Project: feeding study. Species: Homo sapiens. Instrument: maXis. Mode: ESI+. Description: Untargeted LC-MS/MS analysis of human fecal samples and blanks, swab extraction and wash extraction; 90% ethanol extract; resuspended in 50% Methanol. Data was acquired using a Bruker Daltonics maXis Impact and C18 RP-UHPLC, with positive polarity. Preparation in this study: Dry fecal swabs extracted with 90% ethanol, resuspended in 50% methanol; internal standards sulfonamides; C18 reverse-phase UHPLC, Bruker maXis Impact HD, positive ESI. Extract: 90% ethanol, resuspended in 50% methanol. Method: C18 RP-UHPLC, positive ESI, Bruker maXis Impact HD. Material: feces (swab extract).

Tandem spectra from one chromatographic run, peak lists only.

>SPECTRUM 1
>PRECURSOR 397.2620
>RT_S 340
m/z (Th),INTENSITY (%)
397.263,100
357.271,11
195.134,8
189.162,7
133.098,7
358.274,5
215.177,5
135.113,5
161.129,5
229.190,5
147.113,4
149.129,4
95.082,4
339.257,4
119.083,4
123.078,4
93.068,4
159.112,3
139.073,3
173.128,3
379.291,3
107.083,3
181.118,3
193.118,3
177.122,3
263.194,3
105.069,3
274.140,3

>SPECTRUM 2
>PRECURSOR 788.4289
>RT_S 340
m/z (Th),INTENSITY (%)
230.098,100
113.058,51
133.083,19
212.088,12
231.101,12
233.151,10
123.078,10
177.108,10
89.058,9
594.317,8
130.084,7
244.113,7
289.174,6
124.078,6
127.073,4
95.048,4
102.066,4
144.075,4
114.061,4
357.273,4
365.226,3
166.088,3

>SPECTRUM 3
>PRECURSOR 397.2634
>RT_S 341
m/z (Th),INTENSITY (%)
397.264,100
357.272,16
123.080,10
209.074,8
97.063,8
133.101,6
221.152,5
215.174,5
109.100,5
173.128,5
137.094,4
123.112,4
358.274,4
147.114,4
379.307,4
321.259,4
339.266,4
95.047,4
135.113,4
195.137,4
211.091,4
179.103,3
137.058,3
131.083,3
274.137,3
243.206,3
113.056,3
125.093,3

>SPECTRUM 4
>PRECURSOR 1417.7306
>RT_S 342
m/z (Th),INTENSITY (%)
357.273,100
375.285,24
358.274,23
376.286,7
767.570,6
865.534,5
339.261,5
847.524,4
768.571,4
359.280,3
749.558,3
866.534,3

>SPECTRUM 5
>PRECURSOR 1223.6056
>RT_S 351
m/z (Th),INTENSITY (%)
631.280,100
1223.609,44
632.281,36
637.299,19
617.294,12
633.289,11
508.214,8
615.313,7
303.170,6
347.125,4
365.135,3
593.332,3
452.183,3

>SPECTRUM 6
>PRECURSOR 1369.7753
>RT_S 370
m/z (Th),INTENSITY (%)
359.296,100
360.300,25
341.286,14
323.274,6
717.582,6
699.573,6
342.289,4
718.586,3
700.578,3

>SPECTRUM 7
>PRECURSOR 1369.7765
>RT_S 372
m/z (Th),INTENSITY (%)
359.296,100
360.299,28
341.286,14
717.581,7
323.276,6
699.572,6
342.288,4
361.305,4
718.584,3
700.576,3

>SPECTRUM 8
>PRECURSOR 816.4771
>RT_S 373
m/z (Th),INTENSITY (%)
272.150,100
113.060,71
359.296,43
123.082,16
273.153,13
226.110,12
195.102,7
360.301,7
233.155,7
197.082,7
133.086,7
160.098,6
139.075,6
95.048,6
127.075,6
97.066,6
137.058,6
149.132,5
244.083,5
114.063,5
341.283,5
341.162,5
137.096,5
209.155,5
263.202,5
289.182,5
457.212,4
111.079,4

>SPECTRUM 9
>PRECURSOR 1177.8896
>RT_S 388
m/z (Th),INTENSITY (%)
357.280,100
358.284,26
375.291,17
785.596,13
786.599,7
339.270,6
376.295,5
359.287,3

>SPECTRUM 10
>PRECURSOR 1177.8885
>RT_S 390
m/z (Th),INTENSITY (%)
357.281,100
358.285,25
375.291,14
785.593,10
339.269,7
376.293,5
786.596,5
359.286,4
373.275,3

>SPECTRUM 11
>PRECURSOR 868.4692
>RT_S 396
m/z (Th),INTENSITY (%)
868.467,100
209.080,5
223.095,4
99.043,4
255.123,4
179.068,4
441.252,3
267.124,3
272.149,3
123.081,3
195.101,3
113.059,3
866.445,3
325.162,3
271.116,3
137.058,3
309.135,2
211.096,2
273.155,2
865.446,2
479.258,2
95.049,2
403.193,2
179.106,2
295.154,2
253.109,2
395.203,2
451.226,2

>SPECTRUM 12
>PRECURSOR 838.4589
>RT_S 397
m/z (Th),INTENSITY (%)
838.459,100
137.058,5
680.365,5
223.098,4
123.081,4
123.042,4
97.065,4
197.078,4
211.094,3
181.084,3
267.119,3
566.306,3
295.148,3
235.131,3
195.061,2
237.114,2
209.079,2
195.102,2
255.122,2
221.114,2
451.230,2
113.059,2
681.374,2
109.102,2
271.111,2
293.143,2
139.007,2
251.130,2

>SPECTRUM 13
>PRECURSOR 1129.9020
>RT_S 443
m/z (Th),INTENSITY (%)
359.295,100
360.299,27
341.285,14
323.274,4
342.288,4
361.302,3
195.139,3

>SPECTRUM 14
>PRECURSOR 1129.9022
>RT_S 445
m/z (Th),INTENSITY (%)
359.295,100
360.299,27
341.285,14
323.275,5
342.289,4
263.201,4
195.138,3
149.132,3
361.302,3
249.186,3
163.149,3

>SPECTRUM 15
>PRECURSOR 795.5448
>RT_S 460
m/z (Th),INTENSITY (%)
795.544,100
123.043,2
137.057,2
237.109,2
209.078,2
251.126,1
267.120,1
253.105,1
197.077,1
223.094,1
97.064,1
195.098,1
179.069,1
269.134,1
369.193,1
439.241,1
329.153,1
123.080,1
211.096,1
253.139,1
239.128,1
157.083,1
411.196,1
365.155,1
387.197,1
351.175,1
311.145,1
395.169,1

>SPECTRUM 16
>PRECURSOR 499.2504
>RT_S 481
m/z (Th),INTENSITY (%)
123.042,100
237.111,59
123.081,58
181.082,55
209.078,50
197.079,50
195.100,49
137.058,45
223.094,45
177.090,43
253.102,41
255.121,38
235.131,37
497.235,36
253.142,36
267.120,33
99.046,33
295.152,32
109.101,32
311.144,30
309.169,30
251.124,29
309.132,29
367.172,29
251.089,28
163.076,27
113.059,27
111.079,26

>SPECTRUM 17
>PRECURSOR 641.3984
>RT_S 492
m/z (Th),INTENSITY (%)
641.397,100
123.080,27
123.041,25
209.078,24
131.070,22
137.057,18
237.109,18
197.080,17
255.119,14
323.145,14
181.084,13
329.157,13
193.083,13
223.093,12
97.064,11
385.185,11
115.076,11
341.160,10
165.090,10
353.156,10
235.129,9
195.099,9
295.152,9
267.119,9
121.101,9
311.147,9
281.136,9
297.131,8

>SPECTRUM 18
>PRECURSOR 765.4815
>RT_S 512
m/z (Th),INTENSITY (%)
765.476,100
123.041,16
137.057,16
123.080,15
209.079,15
181.083,11
311.148,10
237.107,9
443.223,9
131.070,9
385.183,9
211.094,9
341.158,9
255.120,9
403.194,9
193.084,8
323.146,8
197.079,7
157.123,7
387.198,7
729.474,7
253.104,6
97.065,6
183.064,6
425.211,6
369.201,6
309.168,6
223.096,6

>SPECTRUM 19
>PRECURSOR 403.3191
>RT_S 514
m/z (Th),INTENSITY (%)
403.315,100
123.041,23
97.064,23
123.080,13
197.076,12
271.116,11
255.119,10
124.084,10
139.073,9
99.046,8
123.115,8
81.070,8
135.081,8
125.095,7
137.057,7
111.080,7
109.063,7
137.097,7
169.087,7
183.065,7
347.251,7
165.055,6
211.099,6
121.062,6
401.300,6
151.111,6
124.044,6
197.116,6

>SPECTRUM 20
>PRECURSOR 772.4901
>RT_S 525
m/z (Th),INTENSITY (%)
772.484,100
195.101,12
197.078,11
209.077,11
131.069,11
237.108,10
123.040,10
255.121,9
123.080,9
181.082,9
137.058,8
253.102,8
97.066,7
341.156,7
223.096,7
385.182,7
115.075,7
311.145,7
397.182,7
267.120,7
381.190,6
295.149,6
265.107,6
736.972,6
193.084,6
179.107,6
179.071,5
399.197,5

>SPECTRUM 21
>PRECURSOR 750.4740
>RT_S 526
m/z (Th),INTENSITY (%)
750.473,100
123.042,13
329.159,12
209.079,11
123.079,11
197.078,10
181.086,8
137.058,7
237.109,7
193.084,6
131.069,6
295.149,6
387.198,5
195.098,5
369.186,5
255.119,5
385.184,5
311.145,5
381.184,4
367.170,4
341.155,4
253.144,4
165.091,4
179.104,4
115.077,4
443.224,4
415.194,4
339.137,4

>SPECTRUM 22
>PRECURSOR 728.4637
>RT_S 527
m/z (Th),INTENSITY (%)
728.457,100
123.041,18
237.111,14
137.057,11
197.077,10
209.077,10
255.118,10
295.150,9
385.182,9
181.082,8
253.106,8
381.193,8
235.131,8
397.180,7
369.184,7
123.082,6
367.173,6
223.093,6
131.070,6
193.084,6
341.158,6
329.158,6
413.181,6
311.147,5
195.098,5
251.125,5
399.197,5
249.110,5

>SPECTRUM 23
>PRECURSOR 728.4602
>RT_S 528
m/z (Th),INTENSITY (%)
728.461,100
123.041,39
209.077,28
181.083,27
137.056,23
223.094,23
311.147,22
123.081,19
255.118,19
385.182,19
193.082,18
237.111,17
381.189,16
415.194,15
197.079,15
195.098,15
369.189,14
425.212,14
323.145,14
253.105,14
295.152,13
341.159,13
409.211,12
281.132,12
367.176,12
329.158,11
283.116,11
164.081,11

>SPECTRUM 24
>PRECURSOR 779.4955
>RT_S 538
m/z (Th),INTENSITY (%)
779.493,100
123.041,20
209.077,15
137.058,15
403.195,13
197.077,13
211.091,12
123.082,12
385.181,11
131.071,10
253.102,10
329.158,10
251.125,10
255.122,9
311.147,9
195.098,9
309.166,8
387.201,8
267.121,8
383.198,8
397.179,8
249.112,7
461.231,7
193.082,7
437.215,7
345.153,7
471.217,7
777.409,7

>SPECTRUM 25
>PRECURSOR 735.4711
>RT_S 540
m/z (Th),INTENSITY (%)
735.468,100
137.057,14
255.120,13
197.077,12
123.042,12
209.078,11
223.091,10
123.081,8
97.065,8
211.093,7
195.100,7
329.156,7
403.192,6
269.134,6
153.052,6
131.068,6
415.198,6
341.157,5
381.192,5
237.111,5
427.232,5
295.152,5
293.134,4
339.141,4
733.469,4
311.146,4
181.084,4
307.153,4

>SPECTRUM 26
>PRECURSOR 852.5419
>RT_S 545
m/z (Th),INTENSITY (%)
852.542,100
123.041,16
131.070,11
137.056,10
123.080,10
181.083,9
209.077,8
329.156,8
251.123,7
223.091,7
197.079,7
311.145,6
211.094,6
157.123,6
341.157,6
221.118,6
459.224,5
455.226,5
253.109,5
327.139,5
439.193,5
383.203,5
182.089,5
471.222,5
235.096,5
403.195,5
193.081,5
255.119,5

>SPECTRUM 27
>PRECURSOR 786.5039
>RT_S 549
m/z (Th),INTENSITY (%)
786.500,100
209.078,17
123.042,15
137.057,14
237.109,14
181.082,14
123.080,13
295.150,12
197.078,12
267.118,12
309.128,11
385.185,10
97.063,9
223.095,9
253.104,9
211.094,9
369.186,9
383.166,9
415.191,9
255.117,9
443.217,9
195.099,8
329.158,8
413.173,8
325.163,8
399.199,8
425.215,8
139.074,8

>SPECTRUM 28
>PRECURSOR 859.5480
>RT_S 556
m/z (Th),INTENSITY (%)
859.547,100
123.042,17
137.056,14
195.098,12
443.226,12
237.108,11
209.076,11
181.083,10
197.080,9
253.103,9
255.121,9
295.155,9
123.081,8
499.251,8
139.073,8
131.070,8
455.222,8
311.143,7
439.224,7
415.193,7
97.065,7
381.189,7
471.220,7
857.420,6
385.184,6
221.114,6
441.206,6
267.123,6

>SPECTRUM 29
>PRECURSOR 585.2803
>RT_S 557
m/z (Th),INTENSITY (%)
299.138,100
300.143,21
123.041,17
209.078,12
329.155,11
197.078,10
181.083,9
311.145,8
237.109,8
123.081,8
341.153,7
301.149,7
193.082,7
283.115,7
295.150,6
223.094,6
137.058,6
139.075,6
585.281,5
267.121,5
327.140,5
195.099,5
137.095,5
179.068,5
279.120,4
255.119,4
325.159,4
179.104,4

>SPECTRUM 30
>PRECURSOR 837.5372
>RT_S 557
m/z (Th),INTENSITY (%)
837.532,100
197.079,12
123.042,10
237.110,9
255.118,8
195.097,8
137.059,8
181.083,7
209.077,7
123.081,7
459.213,6
177.088,6
211.090,6
193.085,5
423.194,5
835.560,5
295.150,5
461.235,5
267.121,5
457.202,5
425.212,4
443.223,4
367.172,4
385.187,4
223.092,4
397.180,4
131.073,4
381.188,4

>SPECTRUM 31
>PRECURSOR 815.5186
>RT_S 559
m/z (Th),INTENSITY (%)
815.520,100
123.041,27
267.118,18
137.058,18
181.083,17
209.078,17
197.077,17
195.099,13
123.079,13
193.083,12
223.094,10
179.105,10
237.110,10
397.179,10
251.126,9
443.224,9
283.114,8
455.217,8
439.226,8
295.150,8
269.135,7
399.195,7
253.104,7
387.197,7
813.400,7
329.153,7
415.191,7
211.095,6

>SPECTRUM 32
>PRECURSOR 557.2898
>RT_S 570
m/z (Th),INTENSITY (%)
123.041,100
181.083,82
237.109,64
251.124,64
195.100,64
123.079,62
311.145,48
295.117,46
253.105,43
137.056,40
295.151,40
255.118,39
555.280,35
209.078,33
235.131,32
223.093,28
557.292,28
253.142,27
97.066,25
139.071,25
329.154,25
193.083,24
277.139,24
183.063,23
283.116,23
197.080,23
163.072,22
313.164,22

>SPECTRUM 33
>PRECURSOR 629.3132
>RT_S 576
m/z (Th),INTENSITY (%)
123.041,100
197.078,71
329.156,71
237.109,67
181.083,51
209.077,48
255.118,41
137.057,40
295.151,38
311.145,38
211.093,32
325.160,32
179.104,31
223.094,31
251.124,31
267.122,30
323.147,29
309.127,28
123.081,27
369.185,26
139.074,26
179.068,25
627.498,24
351.174,24
367.171,24
385.182,23
195.099,23
341.155,23

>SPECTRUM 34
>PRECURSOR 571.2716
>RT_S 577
m/z (Th),INTENSITY (%)
123.041,100
181.084,67
237.110,61
195.098,58
329.155,55
311.148,52
209.077,49
137.056,45
197.078,41
255.119,39
267.119,36
253.105,35
193.082,34
179.066,33
295.150,33
123.079,32
223.094,32
325.162,30
139.074,30
309.128,29
265.105,28
179.105,27
251.125,27
165.052,26
569.292,25
153.052,24
295.113,24
323.145,23

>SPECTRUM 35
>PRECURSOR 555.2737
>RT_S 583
m/z (Th),INTENSITY (%)
123.042,100
209.076,80
181.083,80
295.150,71
137.058,71
237.108,69
295.114,49
311.147,48
193.083,48
139.072,47
197.080,44
309.130,40
123.080,39
179.068,38
267.120,37
309.165,36
251.125,36
195.100,36
553.290,33
109.101,31
223.093,30
221.114,30
235.128,27
279.118,26
293.134,25
253.102,25
329.153,25
351.178,24

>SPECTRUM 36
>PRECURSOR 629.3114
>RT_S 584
m/z (Th),INTENSITY (%)
329.157,100
123.040,96
181.084,73
197.078,61
137.057,58
237.110,46
311.147,46
209.078,44
211.094,42
325.162,40
255.120,38
383.203,32
295.149,31
627.493,30
267.119,29
327.177,27
253.102,27
327.144,27
195.098,27
629.318,26
223.094,26
97.064,25
341.156,25
193.083,25
369.188,24
313.165,23
139.074,23
179.067,23

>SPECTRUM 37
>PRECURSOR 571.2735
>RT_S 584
m/z (Th),INTENSITY (%)
123.041,100
209.077,62
329.155,60
197.079,55
237.109,51
181.083,48
251.123,44
569.297,39
137.057,39
311.145,38
255.119,37
195.099,37
253.105,35
325.160,32
267.118,31
295.148,29
193.085,27
123.078,27
179.106,26
515.440,26
183.062,25
283.111,24
313.164,24
163.073,24
179.067,23
309.167,23
295.117,20
253.138,20

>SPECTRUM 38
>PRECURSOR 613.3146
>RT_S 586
m/z (Th),INTENSITY (%)
123.041,100
329.157,92
237.108,85
195.099,73
137.056,72
181.084,67
311.144,64
295.153,64
209.079,61
255.119,41
293.136,41
341.156,41
613.316,40
197.079,36
223.094,35
325.160,35
123.080,32
611.324,31
235.131,31
351.177,31
113.059,31
309.166,31
193.082,29
313.160,29
267.120,29
327.143,29
307.147,28
369.188,26

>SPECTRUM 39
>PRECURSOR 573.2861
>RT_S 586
m/z (Th),INTENSITY (%)
123.042,100
329.155,86
181.083,86
571.467,81
123.080,60
197.078,56
237.110,51
311.144,47
137.058,43
195.098,42
255.120,39
267.118,34
193.082,32
313.165,32
179.105,31
209.078,31
235.130,28
223.093,28
253.103,28
573.284,26
571.302,24
269.132,24
309.165,23
251.124,23
283.113,22
97.064,22
177.087,22
183.064,22

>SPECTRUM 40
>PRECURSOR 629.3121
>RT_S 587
m/z (Th),INTENSITY (%)
329.156,100
209.079,71
123.042,70
195.099,67
181.083,60
255.117,57
137.057,55
123.079,48
323.144,48
197.075,45
237.107,44
267.120,42
295.151,40
269.137,39
193.084,39
223.092,37
311.146,37
179.066,36
627.487,36
629.309,32
163.074,32
253.105,31
341.154,31
183.062,31
325.160,31
385.183,29
165.051,28
327.139,27

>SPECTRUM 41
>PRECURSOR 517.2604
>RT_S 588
m/z (Th),INTENSITY (%)
515.440,100
123.041,44
123.080,42
237.109,41
181.083,30
195.096,30
255.121,29
137.057,25
197.077,25
165.052,19
139.073,19
97.063,19
211.094,19
209.078,18
137.095,18
251.124,18
193.084,17
111.080,16
123.116,16
517.257,16
515.384,14
109.100,14
329.154,14
295.149,14
179.066,13
179.106,13
311.147,13
109.064,13

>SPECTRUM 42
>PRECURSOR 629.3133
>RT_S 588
m/z (Th),INTENSITY (%)
123.041,100
329.158,74
209.078,56
137.057,52
181.082,47
195.099,39
123.080,38
311.146,38
197.077,38
237.108,37
323.145,35
295.151,35
255.121,30
325.162,29
627.492,29
193.083,29
179.104,28
211.092,26
179.067,25
253.103,23
629.310,23
223.094,23
267.118,22
183.062,22
165.091,22
385.177,21
293.134,21
177.088,20

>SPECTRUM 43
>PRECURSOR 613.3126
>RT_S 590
m/z (Th),INTENSITY (%)
181.084,100
123.040,69
329.155,67
137.057,67
295.149,67
197.078,62
237.109,59
209.077,54
311.147,54
251.124,51
195.099,51
123.080,46
323.144,45
255.119,41
341.154,38
223.091,36
309.131,35
179.103,34
221.115,33
179.067,32
193.082,31
109.100,28
339.142,28
295.112,28
313.160,27
235.131,27
297.130,27
307.153,27

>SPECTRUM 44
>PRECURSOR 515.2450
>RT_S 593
m/z (Th),INTENSITY (%)
123.041,100
137.056,55
181.083,53
197.079,48
209.078,44
123.080,42
255.118,40
237.107,38
193.082,35
195.100,31
251.123,30
256.261,29
512.501,29
267.119,28
179.103,25
221.114,25
269.136,25
223.092,24
283.262,24
165.090,23
137.095,23
295.149,23
253.104,23
97.064,22
121.063,20
95.086,20
311.144,20
513.261,19

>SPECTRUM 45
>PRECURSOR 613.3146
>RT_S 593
m/z (Th),INTENSITY (%)
181.083,100
123.040,64
237.110,62
195.099,62
197.078,60
311.146,55
295.150,54
137.056,53
209.079,53
329.153,51
309.129,40
223.093,39
267.120,39
211.093,36
253.140,36
255.119,36
341.156,35
179.103,34
193.083,33
97.065,31
323.144,31
279.119,30
253.103,30
179.068,29
611.315,28
123.080,28
353.154,28
325.160,28

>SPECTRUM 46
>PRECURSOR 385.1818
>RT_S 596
m/z (Th),INTENSITY (%)
255.119,100
123.041,69
123.081,51
137.057,49
183.061,48
237.108,46
181.083,45
109.101,45
197.077,37
177.089,34
139.074,30
121.063,28
125.022,25
121.101,23
111.079,22
163.073,22
137.095,21
107.085,20
179.069,20
209.077,20
223.094,20
195.098,20
179.104,20
113.059,19
385.182,19
125.096,19
135.079,17
153.089,17

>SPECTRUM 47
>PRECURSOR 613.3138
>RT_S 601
m/z (Th),INTENSITY (%)
329.156,100
123.041,97
123.080,96
295.151,88
237.108,71
195.099,69
311.144,68
181.083,66
197.079,64
209.078,62
341.157,58
613.314,56
97.065,51
323.144,49
137.056,47
193.083,46
309.127,45
309.166,45
255.120,44
313.161,43
251.123,42
235.129,40
223.094,38
353.159,35
179.104,35
295.113,33
611.309,33
183.062,33

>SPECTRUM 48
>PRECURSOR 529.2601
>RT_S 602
m/z (Th),INTENSITY (%)
123.041,100
209.077,84
123.080,58
137.057,49
197.076,48
97.065,44
255.119,43
267.117,39
223.095,36
529.260,35
109.100,35
181.082,32
121.062,30
251.125,30
329.157,30
137.094,28
253.106,28
179.068,25
283.114,24
527.273,24
195.098,24
124.085,22
193.083,21
237.109,21
139.074,21
109.063,21
183.063,20
211.094,19

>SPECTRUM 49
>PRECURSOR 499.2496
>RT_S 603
m/z (Th),INTENSITY (%)
123.042,100
237.110,91
181.084,78
123.080,61
195.099,57
223.094,57
137.057,56
295.151,50
251.124,49
197.077,47
177.089,47
235.130,47
255.121,46
209.078,44
309.166,39
179.106,37
253.104,34
267.117,33
109.065,32
179.067,32
497.234,31
499.251,30
121.061,28
165.089,27
193.084,26
137.095,25
309.128,24
163.073,24

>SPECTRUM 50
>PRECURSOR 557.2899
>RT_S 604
m/z (Th),INTENSITY (%)
123.042,100
181.083,87
237.109,80
197.079,74
195.098,63
295.151,56
209.077,47
123.079,45
137.057,45
255.119,38
251.124,36
253.140,36
179.068,36
223.093,36
193.083,35
311.148,34
221.113,33
179.105,33
267.121,33
97.065,31
555.280,30
235.131,29
177.087,28
293.135,27
309.130,27
309.166,26
183.063,26
557.296,25

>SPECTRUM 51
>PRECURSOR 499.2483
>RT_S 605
m/z (Th),INTENSITY (%)
237.110,100
123.041,99
123.080,93
181.082,71
195.098,63
223.092,52
255.117,49
295.152,42
235.129,41
209.077,38
179.068,37
137.058,36
197.078,35
497.233,35
177.089,33
499.252,33
309.169,33
193.084,32
311.145,31
179.105,28
253.139,26
123.116,26
211.091,25
169.085,25
253.104,24
139.072,23
251.123,23
267.121,22
